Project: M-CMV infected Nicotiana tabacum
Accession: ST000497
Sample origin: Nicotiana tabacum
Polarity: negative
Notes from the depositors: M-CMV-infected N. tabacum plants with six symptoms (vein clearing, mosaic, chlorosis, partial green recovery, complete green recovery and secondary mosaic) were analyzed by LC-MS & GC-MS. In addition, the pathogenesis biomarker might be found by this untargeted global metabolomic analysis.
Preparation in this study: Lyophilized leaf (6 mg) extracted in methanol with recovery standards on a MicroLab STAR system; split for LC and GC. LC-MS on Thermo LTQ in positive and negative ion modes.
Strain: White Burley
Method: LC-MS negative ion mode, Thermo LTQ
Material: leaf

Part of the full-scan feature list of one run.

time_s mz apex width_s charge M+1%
340 926.0 2.5e3 7 1 64
340 683.7 2.3e3 2 - -
340 892.1 2.1e3 8 - -
340 929.8 1.7e3 2 - -
340 191.2 1.3e3 2 - -
340 312.7 1.2e3 5 - -
340 909.4 1.2e3 5 - -
340 908.6 1.0e3 5 - -
341 399.1 5.5e3 5 - -
341 611.3 1.5e3 5 - -
341 229.2 1.3e3 7 - -
341 118.0 9.6e2 5 - -
341 139.1 9.1e2 8 - -
341 565.2 7.4e2 3 - -
341 668.6 3.5e3 15 - -
341 553.5 2.9e3 5 - -
341 554.5 1.7e3 1 - -
341 893.8 1.5e3 4 - -
341 781.8 1.4e3 6 - -
341 296.5 1.3e3 8 - -
341 201.3 1.3e3 5 - -
341 493.7 1.1e3 4 - -
342 410.7 5.1e3 6 - -
342 741.9 3.9e3 2 - -
342 852.3 3.2e3 6 - -
342 908.1 2.8e3 6 - -
342 734.8 2.6e3 12 - -
342 314.7 2.5e3 3 - -
342 223.2 2.3e3 12 - -
342 431.4 2.2e3 4 - -
342 583.6 2.1e3 3 - -
342 613.5 2.0e3 2 - -
342 685.6 1.7e3 11 - -
342 550.6 1.3e3 3 - -
342 206.9 1.2e3 4 - -
342 577.8 1.1e3 6 - -
342 463.5 1.0e3 4 - -
342 939.2 1.0e3 3 - -
342 825.8 4.1e3 13 - -
342 285.4 3.8e3 3 - -
